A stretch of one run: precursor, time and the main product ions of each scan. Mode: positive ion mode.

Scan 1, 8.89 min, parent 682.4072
{"peak_mz": [233.193, 277.213, 360.030, 451.235, 682.408],
 "intensity": [7, 3, 4, 6, 100]}

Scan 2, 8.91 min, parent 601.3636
{"peak_mz": [121.062, 147.079, 165.086, 184.887, 233.190, 234.190, 277.217, 299.146, 451.233, 545.803, 601.364],
 "intensity": [1, 2, 1, 1, 2, 1, 1, 1, 1, 1, 100]}

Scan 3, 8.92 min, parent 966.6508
{"peak_mz": [254.210, 255.213, 298.234, 342.265, 945.671, 946.664, 966.651],
 "intensity": [5, 1, 1, 1, 2, 1, 100]}

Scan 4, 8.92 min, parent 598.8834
{"peak_mz": [121.066, 233.184, 333.197, 333.696, 340.377, 355.211, 407.205, 451.230, 596.594],
 "intensity": [64, 100, 48, 62, 46, 57, 52, 47, 49]}

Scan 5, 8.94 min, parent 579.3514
{"peak_mz": [121.064, 147.080, 165.093, 184.888, 233.188, 277.209, 421.182, 451.228, 463.262, 523.299, 579.351],
 "intensity": [1, 1, 1, 1, 2, 1, 1, 1, 1, 1, 100]}

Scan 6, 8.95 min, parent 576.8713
{"peak_mz": [80.947, 165.090, 233.188, 277.212, 523.290],
 "intensity": [71, 47, 97, 100, 53]}

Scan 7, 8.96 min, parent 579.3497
{"peak_mz": [233.188, 242.849, 579.348],
 "intensity": [6, 5, 100]}

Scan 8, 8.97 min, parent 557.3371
{"peak_mz": [184.891, 554.369, 557.339],
 "intensity": [2, 1, 100]}

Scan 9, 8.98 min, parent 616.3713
{"peak_mz": [290.926, 331.954, 342.772, 346.783, 353.955, 393.967, 413.979, 415.975, 455.997, 457.974, 475.989, 477.987, 540.006, 558.019, 613.881, 616.370],
 "intensity": [3, 5, 4, 4, 4, 9, 3, 6, 3, 3, 5, 6, 21, 9, 3, 100]}

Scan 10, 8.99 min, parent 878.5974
{"peak_mz": [254.212, 255.215, 298.236, 299.242, 675.453, 858.628, 878.598],
 "intensity": [2, 1, 1, 1, 1, 1, 100]}

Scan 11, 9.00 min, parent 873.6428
{"peak_mz": [233.186, 254.210, 255.214, 277.217, 298.236, 342.264, 386.294, 430.311, 674.451, 675.454, 856.613, 857.611, 858.626],
 "intensity": [5, 100, 16, 10, 27, 11, 8, 5, 21, 6, 35, 14, 4]}

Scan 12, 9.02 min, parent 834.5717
{"peak_mz": [254.210, 255.213, 814.599, 834.572],
 "intensity": [1, 1, 1, 100]}

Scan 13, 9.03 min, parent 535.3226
{"peak_mz": [80.946, 184.888, 282.274, 299.305, 495.301, 496.303, 497.304, 535.325],
 "intensity": [15, 28, 42, 13, 100, 46, 18, 56]}

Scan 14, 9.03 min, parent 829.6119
{"peak_mz": [209.116, 233.187, 254.210, 255.213, 256.216, 277.214, 278.220, 284.815, 298.238, 299.241, 342.264, 343.261, 386.292, 430.317, 474.334, 630.429, 631.421, 700.467, 701.465, 812.589, 813.595, 814.590],
 "intensity": [2, 6, 100, 16, 3, 3, 2, 2, 23, 3, 5, 3, 5, 3, 2, 14, 6, 4, 2, 31, 13, 4]}

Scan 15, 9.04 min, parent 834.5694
{"peak_mz": [184.072, 184.885, 242.855, 254.211, 277.215, 284.815, 299.244, 834.571],
 "intensity": [1, 1, 1, 1, 1, 1, 1, 100]}

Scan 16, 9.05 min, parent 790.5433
{"peak_mz": [254.210, 255.216, 770.564, 790.545],
 "intensity": [1, 1, 1, 100]}

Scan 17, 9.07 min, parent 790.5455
{"peak_mz": [254.209, 255.211, 790.545],
 "intensity": [1, 1, 100]}

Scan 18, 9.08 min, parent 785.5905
{"peak_mz": [233.176, 254.211, 255.214, 298.235, 299.238, 586.396, 768.558, 769.558],
 "intensity": [5, 100, 25, 31, 5, 21, 28, 9]}

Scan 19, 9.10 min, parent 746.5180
{"peak_mz": [746.519],
 "intensity": [100]}

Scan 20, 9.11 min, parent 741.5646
{"peak_mz": [204.123, 233.191, 254.210, 255.213, 256.216, 277.214, 298.234, 299.240, 308.290, 321.234, 430.237, 493.313, 542.363, 543.373, 544.365, 612.411, 613.417, 724.533, 725.541, 726.535],
 "intensity": [3, 4, 100, 14, 4, 5, 24, 5, 2, 3, 4, 3, 21, 11, 2, 4, 3, 28, 13, 3]}

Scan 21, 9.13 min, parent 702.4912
{"peak_mz": [255.211, 449.290, 702.492],
 "intensity": [1, 1, 100]}

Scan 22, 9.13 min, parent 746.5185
{"peak_mz": [164.921, 184.891, 242.847, 284.813, 746.520],
 "intensity": [3, 4, 3, 4, 100]}

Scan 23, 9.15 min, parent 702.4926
{"peak_mz": [255.215, 449.292, 702.493],
 "intensity": [1, 1, 100]}

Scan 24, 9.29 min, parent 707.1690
{"peak_mz": [184.887, 223.065, 224.063, 225.041, 227.036, 268.995, 281.052, 282.044, 283.046, 285.007, 299.065, 300.061, 301.062, 343.010, 355.070, 356.070, 357.066, 358.071, 359.024, 360.024, 361.027, 371.102, 417.035, 430.092, 431.083, 707.169],
 "intensity": [2, 3, 3, 2, 3, 2, 3, 3, 3, 2, 3, 2, 3, 2, 6, 5, 7, 3, 2, 4, 4, 2, 2, 3, 5, 100]}

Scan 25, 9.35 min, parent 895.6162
{"peak_mz": [227.200, 228.199, 284.812, 342.778, 895.613],
 "intensity": [3, 2, 2, 2, 100]}

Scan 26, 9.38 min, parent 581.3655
{"peak_mz": [184.886, 581.365],
 "intensity": [10, 100]}

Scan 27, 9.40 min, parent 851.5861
{"peak_mz": [851.592],
 "intensity": [100]}

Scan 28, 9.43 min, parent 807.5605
{"peak_mz": [227.201, 228.201, 804.614, 807.560],
 "intensity": [3, 1, 1, 100]}

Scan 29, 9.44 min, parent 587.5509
{"peak_mz": [158.964, 184.887, 558.017, 587.549],
 "intensity": [2, 10, 6, 100]}

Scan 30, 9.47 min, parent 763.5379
{"peak_mz": [227.197, 228.203, 229.209, 760.574, 763.534],
 "intensity": [3, 1, 1, 1, 100]}

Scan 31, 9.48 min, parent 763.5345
{"peak_mz": [342.772, 446.710, 763.534],
 "intensity": [2, 2, 100]}

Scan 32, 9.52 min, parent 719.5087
{"peak_mz": [228.203, 264.267, 719.508],
 "intensity": [1, 1, 100]}

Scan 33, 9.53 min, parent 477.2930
{"peak_mz": [80.948, 91.051, 105.069, 147.118, 184.886, 253.041, 254.043, 271.049, 307.104, 309.104, 310.108, 327.115, 346.787, 365.169, 366.179, 383.177, 461.258],
 "intensity": [5, 3, 4, 5, 8, 100, 13, 7, 4, 62, 14, 3, 3, 21, 4, 5, 7]}

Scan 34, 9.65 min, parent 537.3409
{"peak_mz": [184.887, 256.264, 281.296, 282.277, 283.280, 299.306, 355.068, 499.283, 537.339],
 "intensity": [12, 5, 4, 23, 11, 6, 6, 4, 100]}

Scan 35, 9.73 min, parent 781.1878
{"peak_mz": [74.048, 149.041, 223.063, 224.063, 225.059, 239.091, 266.999, 281.050, 282.048, 283.044, 284.814, 285.007, 286.012, 297.076, 299.055, 300.061, 301.060, 355.072, 356.068, 357.065, 358.067, 359.029, 360.024, 361.027, 371.098, 372.100, 373.094, 429.091, 431.083, 505.110, 781.187],
 "intensity": [2, 3, 3, 4, 4, 3, 4, 4, 5, 4, 5, 6, 3, 2, 4, 4, 3, 10, 8, 12, 7, 2, 3, 6, 3, 2, 5, 3, 5, 2, 100]}

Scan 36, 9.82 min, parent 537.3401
{"peak_mz": [80.946, 184.887, 185.887, 206.895, 256.256, 281.295, 282.278, 283.284, 284.807, 299.303, 311.293, 355.074, 537.340],
 "intensity": [3, 8, 3, 4, 3, 7, 29, 13, 3, 6, 4, 3, 100]}

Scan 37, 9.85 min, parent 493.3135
{"peak_mz": [184.888, 493.313],
 "intensity": [11, 100]}

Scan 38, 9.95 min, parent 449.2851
{"peak_mz": [80.948, 184.886, 449.288],
 "intensity": [6, 18, 100]}

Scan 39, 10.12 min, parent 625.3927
{"peak_mz": [331.953, 393.971, 413.977, 415.970, 455.986, 475.993, 477.988, 540.006, 541.005, 558.016, 622.029, 623.032, 625.393],
 "intensity": [1, 3, 1, 2, 2, 3, 5, 10, 2, 4, 100, 26, 8]}

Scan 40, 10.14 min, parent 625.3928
{"peak_mz": [269.935, 291.935, 331.951, 351.962, 393.969, 413.977, 415.973, 455.990, 457.979, 475.993, 477.987, 540.004, 541.004, 558.016, 622.029, 623.029, 625.391],
 "intensity": [1, 1, 2, 1, 3, 2, 2, 2, 1, 3, 6, 12, 2, 4, 100, 24, 8]}

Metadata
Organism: Homo sapiens
MS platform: maXis
Preparation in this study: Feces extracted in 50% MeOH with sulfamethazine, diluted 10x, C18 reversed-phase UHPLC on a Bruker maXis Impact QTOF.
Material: feces
Extract: 50% methanol
Treatment: no buffer
Method: C18 RP-UHPLC, Bruker maXis Impact
Clinical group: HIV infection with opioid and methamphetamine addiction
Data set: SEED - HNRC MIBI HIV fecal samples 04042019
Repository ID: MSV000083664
